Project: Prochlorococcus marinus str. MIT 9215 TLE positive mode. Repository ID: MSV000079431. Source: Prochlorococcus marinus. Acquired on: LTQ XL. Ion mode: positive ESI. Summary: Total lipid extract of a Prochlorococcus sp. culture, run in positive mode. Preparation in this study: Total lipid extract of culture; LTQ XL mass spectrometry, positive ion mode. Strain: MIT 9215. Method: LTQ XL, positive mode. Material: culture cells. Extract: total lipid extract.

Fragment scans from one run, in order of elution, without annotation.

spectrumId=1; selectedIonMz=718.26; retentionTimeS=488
     Mass Intensity
 285.2135       100
 311.2860        75
 521.4841        68
 539.2824        33
 683.3171         6

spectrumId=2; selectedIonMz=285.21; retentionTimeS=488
     Mass Intensity
  80.9838        32
  82.9940         6
  85.0100        11
  89.0405        10
  94.9313        84
  96.9561        23
 103.0432        15
 108.9489        49
 111.0248        20
 123.0476        35
 136.9860        35
 159.1317         4
 193.2424        11
 211.0711        53
 229.2204       100

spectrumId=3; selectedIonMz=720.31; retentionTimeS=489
     Mass Intensity
 285.2158       100
 286.2574        29
 311.2396        57
 312.2652        24
 313.2640        21
 521.4504        30
 522.5093        28
 523.4985        24
 539.2490        25
 540.3083        19
 541.1537         5

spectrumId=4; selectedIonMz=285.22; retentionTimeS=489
     Mass Intensity
  80.9583        30
  83.0017        13
  88.9816         7
  94.9283        71
  96.0886         9
  97.0063        29
 103.0163        15
 108.9984        62
 110.0001         9
 111.0481        27
 116.9248         7
 123.0423        45
 124.0498         9
 136.9834        18
 193.1055         7
 211.0568        42
 212.1363         9
 229.1510       100

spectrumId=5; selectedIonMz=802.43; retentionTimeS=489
     Mass Intensity
 339.2799       100
 340.3029        45
 341.3414        11
 603.5815        34
 604.5864        44
 605.5516         7
 621.5255        56
 622.5156        60
 623.4720         7

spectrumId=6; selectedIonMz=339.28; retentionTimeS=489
     Mass Intensity
  94.8756        10
  97.0258         5
 106.9320         6
 108.9406        16
 111.0968         5
 120.9739        19
 135.0536        22
 136.0645         5
 149.1059        15
 151.1068         6
 163.1088         8
 177.1077        12
 191.1917         7
 209.1281         6
 247.2543        53
 265.2441       100
 266.2601        31
 283.2084        10

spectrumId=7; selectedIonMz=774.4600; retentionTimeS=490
     Mass Intensity
 311.3380        27
 312.2648        18
 339.3320        47
 340.3863        17
 549.4431        16
 576.4205        70
 581.4291        15
 593.4379        19
 594.4653       100
 598.0920         9
 641.4328         8
 715.1021        21
 727.7672        16
 729.4459        10
 741.3920        19
 755.5233        20
 756.5563        14
 764.6794        14

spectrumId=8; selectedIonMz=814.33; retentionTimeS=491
     Mass Intensity
 337.2850        10
 339.3792        60
 353.3977        68
 355.3315        32
 615.6177        13
 616.6912        11
 617.6044        94
 621.2298         5
 633.5637        12
 634.7374        23
 635.5281       100
 779.3350         9

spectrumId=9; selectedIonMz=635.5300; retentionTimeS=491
     Mass Intensity
 247.1938         5
 283.2206         7
 320.1380         5
 335.1633         9
 339.2988        45
 353.3173        38
 543.5932        27
 560.4119         9
 561.6450         5
 616.6827        32
 617.6255       100

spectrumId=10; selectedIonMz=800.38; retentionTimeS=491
     Mass Intensity
 339.2878       100
 602.7663         7
 603.5662        63
 620.9312        16
 621.5757        74

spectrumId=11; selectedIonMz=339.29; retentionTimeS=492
     Mass Intensity
  95.0000        10
  97.0310         6
 109.0247        13
 111.0477         5
 120.9404        16
 122.9206         8
 135.0251        25
 137.1460         5
 139.0857         4
 149.1331        15
 151.1263         7
 163.0509        11
 177.1736        10
 213.1956         4
 247.2830        47
 265.2992       100
 283.2222         9
 321.3378         6

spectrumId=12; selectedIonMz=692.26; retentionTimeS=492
     Mass Intensity
 285.2339       100
 286.2598         5
 494.7363         7
 495.4663        75
 512.3085         6
 513.0203        21

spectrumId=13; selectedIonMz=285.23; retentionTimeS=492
     Mass Intensity
  80.9932        27
  83.0663         5
  84.9334         6
  89.0995         8
  95.0342        52
  96.9672        17
 102.9683        10
 107.1061         6
 109.0473        34
 110.9698        22
 123.1138        34
 135.1252         5
 137.1140        13
 145.0810         4
 151.0963         4
 193.1046        10
 211.0785        51
 229.1760       100

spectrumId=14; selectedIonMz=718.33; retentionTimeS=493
     Mass Intensity
 285.2321       100
 311.3132        71
 399.3018         6
 521.4125        66
 539.2569        29
 683.3013         7

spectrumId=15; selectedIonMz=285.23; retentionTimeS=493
     Mass Intensity
  80.9630        29
  84.9744         9
  89.0438         8
  94.9903        58
  96.9696        22
 102.9553         7
 108.9855        47
 110.9723        21
 116.9961         8
 123.0479        42
 137.1242        24
 151.0549         7
 193.1975         9
 211.1586        50
 229.2652       100

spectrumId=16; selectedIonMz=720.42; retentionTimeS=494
     Mass Intensity
 285.2625       100
 286.2294        50
 287.2715         5
 311.2556        47
 312.3156        42
 313.3306        45
 521.5674        17
 522.5005        50
 523.5673        67
 539.3445        11
 539.9758         7
 540.7223        40
 684.4328         9
 685.3891         7

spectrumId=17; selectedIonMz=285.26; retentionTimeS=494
     Mass Intensity
  78.9778         8
  80.9771        25
  82.9880        11
  84.9178         9
  88.9501        10
  95.0602        77
  95.9409        11
  97.0154        24
 109.0700        45
 109.9789        10
 110.9237        28
 112.0666         9
 123.0805        49
 137.0381        24
 211.0862        38
 212.2342        21
 229.2227       100
 230.1991        45

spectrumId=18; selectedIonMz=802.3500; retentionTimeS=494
     Mass Intensity
 339.3315       100
 340.3340        33
 341.3549         7
 603.5844        37
 604.5784        34
 605.6685         5
 621.4820        67
 622.5302        45

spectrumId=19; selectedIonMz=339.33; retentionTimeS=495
     Mass Intensity
  95.0753         8
  96.9530         5
 107.0489         6
 108.9958        10
 121.1211        16
 123.0528         7
 135.0903        21
 137.0726         4
 139.1521         5
 149.0897        12
 151.1311         5
 163.1541        11
 165.1216         4
 177.2001         5
 191.2148         5
 248.2802         7
 265.2534       100
 283.1752         8

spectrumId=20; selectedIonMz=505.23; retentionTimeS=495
     Mass Intensity
 219.0667        12
 232.9980        89
 233.9736        10
 247.0365        95
 247.9952        13
 251.0811         8
 275.0683        61
 276.1942        12
 281.0841        41
 282.1096        16
 283.1320         8
 295.2153        70
 296.2927        10
 299.1198        20
 313.2131         8
 447.1884       100
 448.2068        19
 487.3130         9

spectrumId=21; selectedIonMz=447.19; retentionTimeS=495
     Mass Intensity
 148.9731         9
 233.0865        36
 234.1085         4
 255.0226         7
 275.3080        17
 279.3127         5
 281.2209        21
 299.1308       100
 300.1724        10
 319.1824        19
 390.2378         5
 403.1601         5

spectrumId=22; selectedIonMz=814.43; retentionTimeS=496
     Mass Intensity
 337.3483        11
 338.6830         6
 339.3059        64
 353.3201        88
 355.4283        29
 616.7921        32
 617.6194        99
 621.4607         4
 633.4484         6
 634.8554        40
 635.5810       100
 779.3369        10

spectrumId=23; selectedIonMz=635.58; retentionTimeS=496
     Mass Intensity
 205.1897         6
 213.2480         4
 241.1853         6
 265.2002         7
 279.2466        32
 297.3149         9
 330.2350         4
 336.3126        12
 367.6770         7
 444.4953         4
 448.5271         5
 477.6868         6
 524.6563         5
 542.5863        21
 543.8076         9
 560.6047         9
 616.6072       100
 617.6055        61

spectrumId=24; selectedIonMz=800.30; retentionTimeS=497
     Mass Intensity
 339.4067       100
 601.5690         6
 602.7540         8
 603.5678        57
 619.5110         5
 620.7100        12
 621.5193        73

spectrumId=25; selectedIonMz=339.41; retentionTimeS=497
     Mass Intensity
  94.9516         8
  97.1182         5
 107.0305         9
 109.0160        15
 111.0418         5
 121.0162        12
 135.0355        26
 137.0269         6
 149.1182        20
 151.0443         4
 163.1356         9
 165.1808         5
 177.1981         5
 191.2108         6
 265.2781       100
 283.2175        13

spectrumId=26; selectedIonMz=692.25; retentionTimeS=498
     Mass Intensity
 283.2516         7
 285.2626       100
 286.2502        10
 494.4910         8
 495.4580        73
 511.8210         5
 512.9011        27

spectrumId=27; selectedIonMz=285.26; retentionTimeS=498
     Mass Intensity
  80.9993        35
  83.0007         7
  84.9706         5
  93.1127         7
  95.0570        49
  96.9863        28
  99.0583         8
 102.9974         8
 109.0461        57
 110.9389        13
 123.0530        38
 124.9846         5
 136.9458        23
 151.0151         8
 159.0216         5
 193.1281         5
 211.2159        50
 229.2590       100

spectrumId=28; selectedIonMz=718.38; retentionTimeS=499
     Mass Intensity
 285.2470       100
 303.1314         4
 311.2658        76
 381.2891         5
 399.2116         9
 521.4306        66
 539.2694        33
 683.4489        10

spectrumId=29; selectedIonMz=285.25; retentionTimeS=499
     Mass Intensity
  80.9620        27
  82.9609         6
  84.9204         8
  88.9165         7
  95.0302        63
  97.0676        31
 103.0088        10
 108.9917        47
 110.9942        23
 121.0042         4
 123.1103        46
 135.0427         6
 137.1226        26
 151.0990         7
 193.1875         5
 211.1108        52
 229.2279       100

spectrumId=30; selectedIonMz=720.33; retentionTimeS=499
     Mass Intensity
 285.2415       100
 286.2657        33
 303.1537         4
 311.2844        57
 312.2923        31
 313.3252        28
 399.2503         9
 400.2908         6
 521.4841        24
 522.5293        34
 523.5193        35
 539.3000        22
 540.3467        25
 541.2667         8
 683.3569         5
 684.4033         9
 685.3330         6

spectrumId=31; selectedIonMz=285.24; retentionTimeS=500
     Mass Intensity
  80.9947        30
  84.9763        12
  88.9693         8
  95.0781        64
  95.9942         8
  97.0707        24
 103.1230        10
 109.0982        63
 110.0366         8
 111.0037        17
 116.9013         5
 122.9966        33
 124.0626         6
 137.1001        20
 151.0968         6
 211.1672        40
 212.0150         7
 229.2244       100

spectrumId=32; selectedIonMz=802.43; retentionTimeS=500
     Mass Intensity
 339.3312       100
 340.3414        41
 341.2978         8
 603.5712        36
 604.5967        43
 605.5867         5
 621.4611        60
 622.5248        57
 623.5738         5

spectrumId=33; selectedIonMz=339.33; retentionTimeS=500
     Mass Intensity
  95.0308         9
  96.9597         6
 106.9961         7
 109.0800        14
 110.9431         8
 120.9541        24
 123.1277         7
 135.0069        29
 149.0935        15
 151.0853         6
 163.1495        11
 167.0911         6
 181.0792         6
 247.2549        55
 248.2857        19
 265.2041       100
 266.3098        28
 283.2051        10

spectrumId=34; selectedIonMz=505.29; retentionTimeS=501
     Mass Intensity
 193.0541         7
 219.0914         9
 233.0396        72
 233.9926         9
 247.0736        56
 248.1049         6
 251.1262         7
 273.2095         8
 275.0662        58
 281.2209        25
 282.1586        10
 295.1365        55
 296.2482         8
 299.1248        21
 313.2344        11
 447.1896       100
 448.1965        26
 461.2604         6

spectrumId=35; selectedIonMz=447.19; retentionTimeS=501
     Mass Intensity
 148.9424         7
 192.9699         7
 215.1612         4
 233.0395        77
 233.9817         9
 255.1062         7
 275.1230        10
 279.2264        10
 281.1579         7
 299.2188       100
 300.1655        18
 319.1486        66
 320.2725         9
 385.1163        10
 403.2023         9
 429.4678         9

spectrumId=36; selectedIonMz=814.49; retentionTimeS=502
     Mass Intensity
 339.4153        33
 353.3578        46
 615.5637        19
 616.6436        73
 617.5349        52
 619.1226        20
 633.5289        15
 634.6328       100
 635.5770        54
 753.6209        22
 755.7171        14
 778.8744        18
 779.5049        30
 781.2999        12
 782.4435        14
 795.4226        31
 796.4398        18
 801.2864        12

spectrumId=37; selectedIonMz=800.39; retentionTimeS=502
     Mass Intensity
 339.3089       100
 601.5408         5
 602.6546        11
 603.5760        61
 619.5409         6
 620.9423        20
 621.5790        66

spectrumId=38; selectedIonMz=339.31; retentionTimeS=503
     Mass Intensity
  94.9987        10
 109.0679        15
 111.0372         5
 121.0147        19
 123.0163         9
 135.0312        23
 139.0571         5
 149.1020        18
 151.1251         5
 163.1015         7
 165.1390         7
 177.0461         8
 181.0179         5
 191.1438         6
 209.2242         5
 247.2509        48
 265.2260       100
 283.2946         8

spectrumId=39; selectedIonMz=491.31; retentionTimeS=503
     Mass Intensity
 247.0070       100
 248.1038        10
 265.0616         6
 267.0738        22
 433.1819        11
 464.4217         5

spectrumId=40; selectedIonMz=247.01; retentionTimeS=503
     Mass Intensity
  98.8913       100
 170.9515        72
 172.0528         5
 189.0535         9
 229.0733        67
 230.0958        10

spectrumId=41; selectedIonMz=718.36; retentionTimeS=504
     Mass Intensity
 285.2645       100
 303.1266         4
 311.2683        74
 381.3467         5
 399.2340        12
 521.5007        62
 538.5745         5
 539.3018        29
 683.4266        12

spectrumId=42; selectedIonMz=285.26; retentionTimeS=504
     Mass Intensity
  79.0119         5
  80.9742        19
  83.0716         7
  84.8909         7
  89.0131         7
  95.0197        47
  97.0147        15
 103.0251         6
 109.0430        47
 111.0497        20
 117.1133         5
 123.0507        31
 137.0444        26
 211.1761        34
 229.1587       100

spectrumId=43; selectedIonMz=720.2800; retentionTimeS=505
     Mass Intensity
 285.2806       100
 286.2879        23
 303.1076         4
 311.2784        67
 312.2836        20
 313.3018        13
 399.2647        10
 521.4699        31
 522.4988        27
 523.5908        19
 539.2947        28
 540.3259        15
 541.0823         4
 683.3651        10
 684.4630         7

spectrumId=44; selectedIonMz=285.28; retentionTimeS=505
     Mass Intensity
  80.8807        35
  81.9966         5
  83.0471         7
  85.0691         7
  94.9595        57
  95.9168         6
  96.9789        19
 103.0100         9
 109.0728        57
 110.0725         7
 111.0790        27
 122.9842        38
 137.1485        21
 151.0252         6
 211.1053        46
 212.1535         7
 229.1828       100
 230.2792        29

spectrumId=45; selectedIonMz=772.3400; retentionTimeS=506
     Mass Intensity
 516.5038        39
 567.2511        42
 571.4177        61
 574.3399        58
 600.4498        37
 601.5021        48
 711.3452        78
 712.7214        56
 713.3575        42
 714.5998        59
 725.5809        67
 739.3287       100
 742.8965        69
 743.9150        36
 752.7850        37
 753.4790        99
 754.7896        79
 770.7292        41

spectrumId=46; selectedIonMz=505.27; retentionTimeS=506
     Mass Intensity
 149.0403         6
 193.0900         6
 219.1243        14
 233.0830        62
 247.0168        38
 253.0667         6
 273.2153         5
 275.0345        54
 276.0905         7
 281.1357        23
 282.1193         7
 295.1622        47
 296.2386         8
 299.1679        29
 313.2370        12
 447.1927       100
 448.2988        24
 461.3243         5

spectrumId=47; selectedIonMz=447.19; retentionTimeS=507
     Mass Intensity
 148.9020         4
 232.9847        39
 234.0985         5
 237.2670         7
 275.0903         4
 279.0748        13
 281.1556         4
 299.2373       100
 300.2990        12
 319.1523        37
 403.2097         5

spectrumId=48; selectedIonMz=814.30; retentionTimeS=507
     Mass Intensity
 353.3850        18
 355.3516        22
 536.4349        21
 615.6321        67
 616.5278        55
 617.6130        72
 619.1339        21
 633.5121        48
 634.5646       100
 635.6525        41
 753.4357        21
 779.5066        44
 780.6013        19
 795.5474        27
 796.3266        19
 797.3989        28
 801.4773        25
 802.2042        21

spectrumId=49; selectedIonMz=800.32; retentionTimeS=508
     Mass Intensity
 339.3024       100
 601.6509         6
 602.5773         8
 603.6753        57
 619.5236         6
 620.9461        22
 621.5751        63

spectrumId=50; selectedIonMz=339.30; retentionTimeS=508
     Mass Intensity
  95.0373         9
  97.0658         5
 107.0462         6
 109.0095        13
 110.9495         5
 121.0500        19
 123.0907         7
 134.9684        23
 139.1109         5
 149.1274        16
 151.1336         5
 163.2035        10
 165.1277         4
 177.1287         7
 265.3073       100
 283.2129         5

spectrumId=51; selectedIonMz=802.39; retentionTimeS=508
     Mass Intensity
 339.3141       100
 340.3628        39
 603.4998        32
 604.5663        41
 605.6877         6
 621.5081        51
 622.5153        62
 623.4930         7

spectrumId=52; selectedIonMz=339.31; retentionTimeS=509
     Mass Intensity
  95.0292        13
 107.0650         6
 109.0998        17
 121.0414        15
 123.1162         6
 125.0080         6
 135.0520        21
 136.0749         6
 139.0193         6
 149.1267        17
 163.1894        12
 177.1937         9
 181.1462         5
 209.1238         6
 248.2240        13
 265.2671       100
 266.3246        21
 283.1181        10

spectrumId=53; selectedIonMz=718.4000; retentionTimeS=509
     Mass Intensity
 285.2621       100
 303.1960         5
 311.2767        69
 381.2615         5
 399.3745        12
 495.3273         5
 509.3956         5
 521.4122        66
 538.6687         7
 539.3266        27
 682.3034         4
 683.4375        13

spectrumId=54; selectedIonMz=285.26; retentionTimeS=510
     Mass Intensity
  80.8827        28
  85.0470        11
  88.9997         8
  95.0099        57
  97.0111        23
 102.9839         8
 109.0649        41
 111.0395        22
 123.0204        32
 137.0240        31
 193.2080         5
 211.0379        50
 229.2044       100

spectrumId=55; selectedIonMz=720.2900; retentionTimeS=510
     Mass Intensity
 285.2249       100
 286.2359        29
 311.2564        63
 312.2649        25
 313.2642        19
 399.2401         9
 400.3364         8
 495.3122         6
 509.3004         7
 521.4612        29
 522.4463        32
 523.4716        28
 539.3415        31
 540.3379        16
 541.1642         6
 683.3441         7
 684.3660        10
 685.3216         7

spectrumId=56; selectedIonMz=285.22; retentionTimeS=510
     Mass Intensity
  78.9510         5
  80.8985        32
  85.0456        10
  89.0026         5
  94.9270        62
  97.0494        23
 102.9950        10
 109.0393        45
 111.0445        29
 122.9830        32
 124.0996         8
 137.0791        17
 211.1371        56
 212.1365         7
 229.1046       100
 230.2559        32

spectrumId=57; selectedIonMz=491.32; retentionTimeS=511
     Mass Intensity
 247.0532       100
 248.0795        10
 265.0650         7
 267.1191        24
 285.1360         4
 433.1399        11
 464.3329         5

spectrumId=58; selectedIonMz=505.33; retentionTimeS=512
     Mass Intensity
 193.0174         5
 219.0968         8
 233.0818        50
 234.0803         5
 247.1238        37
 248.1033         6
 273.1017         5
 275.1631        42
 276.1228         7
 281.0995        14
 282.0781         8
 295.2131        38
 296.3105         4
 299.2178        45
 313.2202         7
 447.2491       100
 448.3167        15
 461.1877         6

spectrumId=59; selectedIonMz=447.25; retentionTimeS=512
     Mass Intensity
 233.0489        36
 299.2545       100
 300.0668        16
 319.2296        17

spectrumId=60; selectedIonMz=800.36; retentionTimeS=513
     Mass Intensity
 339.3466       100
 602.7568         9
 603.6521        60
 619.7427         6
 620.8742        15
 621.5886        79

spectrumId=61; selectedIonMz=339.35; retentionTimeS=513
     Mass Intensity
  95.0314         7
  96.9289         5
 107.0402         8
 109.0673        21
 121.0953        17
 122.9559        11
 135.1062        18
 149.0767        23
 151.0610         9
 165.0011         6
 177.1882         6
 199.1625         4
 265.2742       100
 283.2024         5
 303.3600         4
 321.2537         7

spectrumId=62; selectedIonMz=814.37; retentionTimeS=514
     Mass Intensity
 327.3297        18
 339.3441        19
 353.3437        27
 354.8087        21
 415.2176        20
 615.8161        29
 616.5200        60
 617.7906        18
 619.0064        44
 619.8620        19
 633.5526        42
 634.6500       100
 779.4639        48
 781.3958        29
 785.4794        21
 795.0149        52
 795.7755        65
 804.9342        42

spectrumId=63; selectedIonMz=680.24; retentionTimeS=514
     Mass Intensity
 387.3473         8
 445.2651         9
 473.4175        24
 531.4913         8
 593.3547        10
 605.4572        15
 619.3818        22
 621.2473        40
 623.3739        21
 644.0075         7
 647.4699        28
 648.3199        32
 649.3547        43
 650.3919        17
 660.6972        23
 661.4177       100
 662.3449        32
 663.4621         9

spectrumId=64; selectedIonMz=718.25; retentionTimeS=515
     Mass Intensity
 285.2456       100
 303.0898         5
 311.2535        71
 399.2236        13
 447.2294         5
 467.2352         6
 495.4194         7
 509.4329        10
 521.4935        60
 538.7447        10
 539.3714        26
 661.4473         4
 682.4221         4
 683.4479        10

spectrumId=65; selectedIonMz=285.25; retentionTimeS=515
     Mass Intensity
  79.0021         4
  80.9060        29
  83.0526         5
  84.9690        17
  89.0140        10
  95.0901        35
  96.9842        23
 103.0428        11
 109.0887        38
 111.0224        13
 116.9650         9
 123.0482        28
 137.1289        26
 149.0567         6
 210.9779        38
 229.2146       100

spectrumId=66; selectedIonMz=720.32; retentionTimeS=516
     Mass Intensity
 285.2044       100
 286.2619        37
 311.2631        49
 312.2611        28
 313.2901        40
 399.2228        10
 400.2975        11
 467.2041         8
 509.2959        13
 521.5562        15
 522.4795        38
 523.4769        57
 538.9051         8
 539.5525        13
 540.4347        27
 541.3027         8
 684.3713        12
 685.2993         9

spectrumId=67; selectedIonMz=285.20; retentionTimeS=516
     Mass Intensity
  80.9042        39
  88.9137         8
  94.9140        72
  96.0410         5
  97.0126        24
  99.0848         6
 100.9854         5
 103.0241        13
 108.9648        43
 110.0776        12
 111.0559        18
 123.0178        49
 137.0328        18
 151.0604         6
 211.0061        47
 212.2109        10
 229.1854       100
 230.2427        15

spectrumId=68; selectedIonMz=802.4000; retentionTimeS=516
     Mass Intensity
 339.2932       100
 340.3068        52
 341.3340        11
 603.6133        32
 604.5769        50
 605.4888        11
 621.5616        47
 622.4727        85
 623.5437        10
 766.3624         4

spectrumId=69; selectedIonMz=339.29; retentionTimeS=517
     Mass Intensity
 107.0223         6
 109.0544         7
 111.0528         5
 121.0137        18
 135.0755        16
 149.1716        25
 151.0970         4
 163.1269         9
 177.2095         5
 199.1746         6
 247.2193        44
 265.2894       100
 266.3124        15
 283.2787         9
 321.3583         7

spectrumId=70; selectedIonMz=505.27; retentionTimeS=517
     Mass Intensity
 149.0474         5
 219.0514         7
 233.0847        42
 247.0305        38
 253.0871         4
 273.1255         5
 275.1005        55
 276.1489         8
 279.0009         4
 281.1293        19
 282.1927         9
 295.2814        32
 299.1802        66
 300.2189         6
 313.1967         7
 447.1514       100
 448.2619        27
 461.2464         8

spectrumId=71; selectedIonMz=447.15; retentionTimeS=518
     Mass Intensity
 233.0937        26
 299.1811       100
 300.2163        10
 319.1367        11

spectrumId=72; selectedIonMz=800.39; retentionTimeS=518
     Mass Intensity
 339.2449       100
 602.6830        13
 603.5708        56
 619.7981         4
 621.3984        90
 765.3983         7

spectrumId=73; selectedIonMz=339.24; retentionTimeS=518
     Mass Intensity
  95.0411         6
 109.0466         8
 111.1072         5
 120.9781        18
 123.0605        11
 135.0890        19
 137.0425         7
 149.0849        17
 163.1966        10
 167.1532         5
 177.1624         6
 180.9950         5
 247.1580        51
 265.2444       100
 283.2594        10
 321.2496         5

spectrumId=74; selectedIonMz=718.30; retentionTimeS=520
     Mass Intensity
 285.2139       100
 303.0542         8
 311.2946        73
 381.2606         5
 397.1958         5
 399.2532        13
 447.2916         8
 461.3377         5
 467.3598         9
 495.3379         7
 509.3476        17
 521.4506        62
 538.5887         7
 539.3948        25
 661.3388         7
 682.2791         9
 683.2995        14
 699.8911         5
